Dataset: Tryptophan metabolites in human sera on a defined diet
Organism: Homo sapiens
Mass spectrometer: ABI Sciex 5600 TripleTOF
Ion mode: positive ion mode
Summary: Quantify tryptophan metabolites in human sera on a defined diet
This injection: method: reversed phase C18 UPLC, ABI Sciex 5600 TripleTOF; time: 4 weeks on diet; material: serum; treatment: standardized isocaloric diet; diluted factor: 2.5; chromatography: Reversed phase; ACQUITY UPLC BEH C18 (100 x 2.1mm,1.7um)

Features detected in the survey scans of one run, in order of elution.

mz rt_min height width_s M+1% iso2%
249.210 16.68 1.4e2 23 - -
345.321 16.68 1.3e2 23 - -
401.358 16.68 1.2e2 16 - -
339.330 16.68 1.2e2 25 - -
297.279 16.68 1.1e2 23 - -
273.200 16.68 1.1e2 39 - -
412.828 16.68 9.3e1 28 - -
84.966 16.68 8.7e1 78 - -
74.065 16.68 6.6e1 71 - -
268.136 16.68 6.4e1 25 - -
337.209 16.71 5.4e2 16 - -
465.433 16.71 5.4e2 12 - -
427.298 16.71 5.1e2 14 - -
384.320 16.71 4.0e2 39 - -
423.821 16.71 3.5e2 21 51 -
479.393 16.71 3.3e2 117 - -
423.326 16.71 3.0e2 16 - -
339.205 16.71 2.9e2 16 - -
451.427 16.71 2.4e2 18 - -
315.295 16.71 2.0e2 12 - -
472.511 16.71 2.0e2 9 - -
397.804 16.71 1.8e2 44 - -
371.147 16.71 1.7e2 34 - -
342.321 16.71 1.6e2 18 - -
299.178 16.71 1.5e2 14 - -
429.314 16.71 1.5e2 16 - -
284.329 16.71 1.3e2 39 - -
235.194 16.71 1.3e2 51 - -
250.283 16.71 1.1e2 18 - -
253.244 16.71 7.9e1 34 - -
365.345 16.75 7.0e2 39 - -
214.203 16.75 5.9e2 7 - -
108.090 16.75 5.0e2 80 - -
339.385 16.75 4.8e2 23 - -
305.192 16.75 3.7e2 136 - -
421.408 16.75 2.9e2 23 - -
236.193 16.75 2.8e2 41 - -
400.362 16.75 2.7e2 16 - -
336.366 16.75 2.1e2 14 - -
405.380 16.75 2.1e2 44 - -
379.360 16.75 1.8e2 25 48 -
197.174 16.75 1.7e2 14 - -
372.363 16.75 1.6e2 30 - -
407.324 16.75 1.5e2 16 - -
439.433 16.75 1.4e2 14 - -
476.373 16.75 1.4e2 16 - -
220.204 16.75 9.7e1 39 - -
331.252 16.75 9.5e1 14 - -
408.796 16.75 8.7e1 16 - -
61.011 16.75 4.9e1 25 - -
262.282 16.79 2.4e2 18 - -
393.309 16.79 2.3e2 39 - -
340.395 16.79 2.0e2 39 - -
452.361 16.79 1.3e2 9 - -
355.216 16.79 1.2e2 23 - -
311.184 16.79 1.0e2 44 - -
368.228 16.79 9.9e1 25 - -
361.841 16.79 8.1e1 16 - -
251.206 16.83 9.1e1 25 - -
258.126 16.83 8.7e1 18 - -
394.348 16.87 2.8e2 18 - -
340.325 16.87 2.7e2 18 - -
335.314 16.87 2.2e2 9 - -
369.231 16.87 1.8e2 18 - -
398.388 16.87 9.5e1 34 - -
135.129 16.91 6.9e2 7 - -
163.128 16.91 6.2e2 7 - -
181.141 16.91 3.8e2 7 - -
153.143 16.91 3.8e2 11 - -
147.130 16.91 3.2e2 11 - -
313.181 16.91 3.1e2 11 - -
357.190 16.91 2.3e2 60 - -
171.096 16.91 1.5e2 21 - -
322.310 16.91 1.3e2 32 - -
90.514 16.91 1.2e2 76 - -
125.105 16.91 1.1e2 55 - -
350.838 16.94 5.4e2 41 - -
384.822 16.94 2.1e2 51 - -
341.206 16.94 1.9e2 12 - -
207.196 16.94 1.7e2 34 - -
363.343 16.94 1.7e2 34 - -
107.094 16.94 5.9e1 21 - -
450.422 16.98 2.0e2 12 - -
405.884 16.98 1.4e2 21 - -
394.307 16.98 1.2e2 39 - -
469.444 16.98 1.2e2 18 - -
169.104 16.98 8.6e1 30 - -
355.329 17.02 3.6e2 25 36 -
365.846 17.02 2.8e2 44 43 -
376.331 17.02 1.3e2 14 - -
121.039 17.02 6.6e1 18 - -
123.092 17.02 4.9e1 18 - -
481.314 17.06 2.5e2 18 - -
401.382 17.06 2.1e2 11 - -
412.010 17.06 2.1e2 18 - -
332.154 17.06 1.9e2 18 - -
359.341 17.06 1.9e2 28 - -
493.449 17.06 1.5e2 30 - -
480.398 17.06 1.5e2 14 - -
328.302 17.06 1.4e2 16 - -
409.430 17.06 1.3e2 34 - -
439.395 17.06 1.2e2 9 - -
405.419 17.06 1.1e2 30 - -
469.423 17.06 1.0e2 18 - -
468.436 17.06 1.0e2 18 - -
420.371 17.06 9.9e1 23 - -
428.346 17.06 8.4e1 14 - -
284.301 17.06 8.1e1 21 - -
393.256 17.06 8.1e1 16 - -
359.178 17.06 7.7e1 14 - -
429.372 17.10 5.3e2 14 - -
451.433 17.10 2.0e2 39 - -
317.143 17.10 1.9e2 14 - -
54.035 17.10 1.5e2 23 - -
433.419 17.10 1.4e2 16 - -
169.138 17.10 1.2e2 16 - -
263.268 17.10 1.2e2 28 - -
402.821 17.10 1.1e2 23 - -
419.800 17.10 9.7e1 21 - -
338.210 17.10 9.2e1 23 - -
167.051 17.14 6.3e2 18 - -
429.293 17.14 4.5e2 16 47 -
351.292 17.14 4.4e2 18 - -
309.315 17.14 4.1e2 14 - -
291.302 17.14 3.1e2 11 24 -
385.392 17.14 2.6e2 11 - -
475.399 17.14 2.1e2 7 - -
487.362 17.14 2.1e2 23 - -
435.400 17.14 2.0e2 25 - -
431.403 17.14 2.0e2 25 - -
394.341 17.14 1.9e2 11 - -
447.397 17.14 1.9e2 9 - -
417.347 17.14 1.8e2 9 - -
390.093 17.14 1.8e2 11 - -
374.244 17.14 1.7e2 14 - -
412.322 17.14 1.7e2 18 - -
384.372 17.14 1.6e2 30 - -
383.340 17.14 1.6e2 9 - -
327.115 17.14 1.3e2 23 - -
463.397 17.14 1.1e2 14 - -
226.205 17.14 1.1e2 23 - -
329.311 17.14 9.5e1 14 - -
124.098 17.17 6.1e2 28 - -
217.129 17.17 3.2e2 101 - -
357.844 17.17 2.9e2 39 49 -
396.377 17.17 1.6e2 60 - -
408.799 17.17 1.3e2 30 - -
239.118 17.17 1.0e2 14 - -
211.191 17.17 1.0e2 14 - -
401.315 17.17 9.8e1 14 - -
178.178 17.17 7.8e1 46 - -
193.180 17.17 6.7e1 21 - -
375.335 17.25 3.2e2 7 - -
313.311 17.25 2.2e2 11 - -
400.812 17.25 1.1e2 30 - -
323.186 17.25 8.0e1 18 - -
349.326 17.25 7.5e1 21 - -
84.050 17.25 6.1e1 32 - -
56.015 17.25 5.3e1 32 - -
487.412 17.29 2.5e2 16 - -
442.358 17.29 1.8e2 18 - -
367.381 17.29 1.4e2 16 - -
408.302 17.29 1.3e2 48 - -
397.382 17.29 8.4e1 14 - -
378.315 17.29 8.0e1 14 - -
241.130 17.29 5.5e1 21 - -
293.173 17.33 1.9e2 21 - -
377.351 17.33 1.4e2 14 - -
469.379 17.37 1.9e2 48 - -
285.155 17.40 3.8e2 18 - -
286.560 17.40 2.5e2 9 - -
198.206 17.44 3.3e2 14 - -
170.170 17.44 2.2e2 14 - -
151.164 17.44 1.2e2 16 - -
226.240 17.48 5.4e2 16 - -
137.145 17.48 3.3e2 11 - -
184.189 17.48 2.9e2 14 - -
240.260 17.48 2.8e2 14 - -
491.429 17.48 2.6e2 30 - -
149.146 17.48 2.0e2 16 - -
191.199 17.48 1.9e2 14 - -
195.195 17.48 1.5e2 16 - -
100.084 17.48 1.2e2 9 - -
111.090 17.48 1.1e2 18 - -
111.126 17.48 1.0e2 16 - -
495.392 17.52 6.4e2 11 - -
163.164 17.52 5.5e2 7 - -
153.141 17.52 5.4e2 16 - -
212.224 17.52 5.3e2 11 - -
301.288 17.52 5.0e2 11 40 -
156.154 17.52 4.5e2 11 - -
165.181 17.52 3.7e2 11 - -
123.127 17.52 3.6e2 9 - -
142.138 17.52 3.4e2 9 - -
135.129 17.52 3.4e2 14 - -
128.121 17.52 2.5e2 14 - -
160.633 17.56 7.4e2 16 - -
467.431 17.56 2.7e2 14 - -
95.093 17.56 2.2e2 16 - -
121.112 17.56 1.3e2 18 - -
285.748 17.56 1.1e2 32 - -
81.076 17.56 9.5e1 18 - -
305.192 17.60 6.2e2 14 - -
394.344 17.60 3.9e2 7 - -
279.127 17.60 2.6e2 16 - -
401.390 17.60 2.1e2 21 - -
188.073 17.60 1.6e2 16 - -
185.173 17.60 1.6e2 9 - -
395.375 17.60 1.6e2 14 - -
126.971 17.60 9.9e1 9 - -
97.109 17.60 9.7e1 18 - -
455.393 17.63 2.3e2 14 - -
303.250 17.63 1.1e2 9 - -
338.210 17.63 1.0e2 12 - -
400.314 17.63 9.9e1 11 - -
342.319 17.63 9.1e1 14 - -
297.275 17.63 8.1e1 37 - -
57.056 17.63 7.6e1 83 - -
351.292 17.63 6.7e1 14 - -
433.385 17.67 3.5e2 7 - -
393.342 17.67 2.2e2 21 - -
495.463 17.67 7.0e1 14 - -
273.197 17.67 6.8e1 14 - -
419.368 17.71 1.6e2 16 - -
367.378 17.71 1.5e2 9 - -
239.264 17.71 1.1e2 14 - -
393.261 17.71 8.9e1 11 - -
307.220 17.71 6.0e1 16 - -
331.324 17.75 4.7e2 7 - -
429.373 17.75 4.7e2 9 - -
436.398 17.75 1.3e2 18 - -
338.383 17.75 1.1e2 46 - -
338.237 17.75 9.2e1 34 - -
199.116 17.75 6.9e1 28 - -
226.206 17.75 6.9e1 14 - -
341.349 17.75 5.8e1 18 - -
160.633 17.86 4.3e2 16 - -
407.799 17.86 2.4e2 28 - -
405.381 17.86 1.5e2 32 - -
379.362 17.86 1.1e2 23 - -
163.164 17.86 6.6e1 23 - -
357.344 17.90 5.1e2 16 - -
270.311 17.90 4.4e2 18 - -
406.302 17.90 4.1e2 14 - -
421.384 17.90 2.8e2 16 - -
167.052 17.90 2.5e2 16 - -
212.223 17.90 2.5e2 14 - -
366.276 17.90 2.3e2 7 - -
198.206 17.90 2.1e2 18 - -
264.299 17.90 2.1e2 14 - -
408.796 17.90 2.1e2 9 - -
151.163 17.90 1.8e2 16 - -
170.171 17.90 1.2e2 11 - -
128.119 17.90 1.2e2 14 - -
191.199 17.90 9.4e1 14 - -
366.348 17.90 7.8e1 23 - -
459.336 17.90 5.8e1 23 - -
339.330 17.94 8.3e1 21 - -
403.368 17.94 6.4e1 53 - -
158.171 17.94 4.8e1 21 - -
67.033 17.98 6.6e2 193 - -
61.011 17.98 8.0e1 25 - -
221.177 18.02 2.5e2 14 - -
235.195 18.02 1.9e2 14 - -
269.256 18.02 1.6e2 9 - -
361.213 18.02 1.3e2 18 - -
92.969 18.02 6.6e1 18 - -
311.183 18.02 5.8e1 16 - -
84.051 18.02 5.1e1 64 - -
435.398 18.06 1.5e2 11 - -
487.417 18.06 1.4e2 18 - -
475.397 18.06 1.3e2 16 - -
257.202 18.06 1.2e2 18 - -
385.355 18.06 8.9e1 28 - -
277.247 18.06 8.0e1 12 - -
214.203 18.09 2.6e2 11 - -
236.192 18.09 2.0e2 30 - -
427.302 18.09 1.4e2 55 - -
223.193 18.09 8.1e1 23 - -
366.354 18.09 6.4e1 16 - -
371.278 18.09 5.7e1 14 - -
169.102 18.09 4.9e1 23 - -
153.105 18.09 4.5e1 83 - -
177.146 18.13 4.6e2 9 - -
445.385 18.13 2.9e2 7 - -
353.844 18.17 3.2e2 44 40 -
400.810 18.17 1.5e2 67 - -
372.314 18.17 1.3e2 18 - -
496.398 18.17 1.3e2 21 - -
429.310 18.17 1.3e2 28 - -
126.973 18.17 9.4e1 30 - -
327.242 18.17 9.2e1 28 - -
199.117 18.17 9.0e1 11 - -
99.977 18.17 7.3e1 51 - -
185.097 18.17 7.1e1 16 - -
315.212 18.17 7.0e1 14 - -
187.078 18.17 6.6e1 18 - -
158.978 18.17 6.6e1 14 - -
380.799 18.17 6.3e1 18 - -
457.406 18.21 5.3e2 9 - -
452.449 18.21 1.3e2 18 - -
435.419 18.21 8.4e1 11 - -
268.137 18.21 6.6e1 16 - -
239.174 18.21 5.6e1 16 - -
407.800 18.25 2.5e2 21 55 -
352.334 18.25 1.6e2 34 - -
381.298 18.25 9.9e1 21 - -
409.300 18.25 8.9e1 21 49 -
280.295 18.25 8.0e1 60 - -
255.262 18.25 6.8e1 23 - -
414.376 18.25 6.7e1 21 - -
102.100 18.25 5.3e1 18 - -
96.968 18.25 4.1e1 18 - -
157.099 18.25 4.1e1 32 - -
299.294 18.29 1.1e2 18 - -
448.445 18.29 6.6e1 18 - -
280.194 18.29 6.2e1 30 - -
353.342 18.32 6.1e2 41 - -
371.310 18.32 3.1e2 23 50 -
391.823 18.32 1.6e2 51 - -
342.244 18.32 1.4e2 12 - -
287.270 18.32 1.3e2 16 - -
351.290 18.32 9.4e1 21 - -
178.177 18.32 7.1e1 55 - -
213.131 18.32 5.9e1 18 - -
115.974 18.32 4.8e1 23 - -
344.331 18.36 7.6e2 39 22 -
184.092 18.36 6.4e2 55 - -
256.294 18.36 1.6e2 28 - -
449.414 18.36 1.4e2 30 - -
367.351 18.36 1.1e2 30 - -
295.186 18.36 1.0e2 30 - -
275.195 18.36 9.4e1 32 - -
477.417 18.36 7.6e1 14 - -
251.207 18.36 6.8e1 21 - -
368.381 18.36 6.4e1 28 - -
229.168 18.36 6.1e1 23 - -
302.179 18.36 5.8e1 14 - -
326.418 18.36 5.8e1 18 - -
342.740 18.36 5.7e1 14 - -
321.274 18.36 4.5e1 23 - -
265.281 18.40 5.7e2 14 14 -
385.394 18.40 5.3e2 11 - -
123.093 18.40 6.0e1 32 - -
251.154 18.40 5.9e1 18 - -
197.174 18.44 6.1e2 11 - -
489.415 18.44 2.3e2 23 - -
161.148 18.44 2.3e2 11 - -
221.251 18.44 2.2e2 11 - -
496.480 18.44 2.1e2 32 - -
179.197 18.44 1.9e2 11 - -
143.120 18.44 1.4e2 18 - -
135.129 18.44 1.4e2 14 - -
155.122 18.44 1.3e2 21 - -
421.378 18.44 1.1e2 16 - -
398.390 18.44 1.1e2 18 - -
491.426 18.44 1.1e2 18 - -
416.325 18.44 9.2e1 16 - -
177.181 18.44 6.7e1 11 - -
420.369 18.44 6.7e1 46 - -
355.207 18.44 4.8e1 16 - -
271.219 18.44 4.4e1 16 - -
211.192 18.48 7.7e2 11 15 -
325.249 18.48 6.8e2 11 19 -
225.210 18.48 6.5e2 11 22 -
193.178 18.48 6.3e2 11 - -
179.161 18.48 6.3e2 11 - -
303.263 18.48 6.1e2 9 - -
185.173 18.48 5.3e2 11 - -
207.196 18.48 5.0e2 11 - -
183.157 18.48 4.9e2 11 - -
322.302 18.48 4.5e2 18 31 -
125.143 18.48 4.1e2 11 - -
171.156 18.48 4.0e2 11 - -
199.190 18.48 3.9e2 11 - -
111.126 18.48 3.8e2 11 12 -
165.143 18.48 3.8e2 11 - -
139.161 18.48 3.4e2 11 - -
97.109 18.48 3.4e2 11 - -
181.177 18.48 3.2e2 11 - -
169.139 18.48 3.1e2 11 - -
175.166 18.48 2.8e2 11 - -
167.160 18.48 2.8e2 11 - -
153.178 18.48 2.6e2 11 - -
163.164 18.48 2.4e2 14 - -
157.137 18.48 2.4e2 11 - -
393.248 18.48 2.3e2 14 - -
189.183 18.48 2.2e2 11 - -
149.146 18.48 2.1e2 11 - -
153.142 18.48 2.0e2 14 - -
151.125 18.48 1.9e2 14 - -
147.130 18.48 1.8e2 11 - -
95.093 18.48 1.8e2 11 - -
167.196 18.48 1.4e2 9 - -
133.114 18.48 1.3e2 11 - -
125.105 18.48 1.2e2 39 - -
203.201 18.48 1.2e2 18 - -
121.111 18.48 1.2e2 18 - -
83.092 18.48 1.2e2 11 - -
119.097 18.48 9.1e1 25 - -
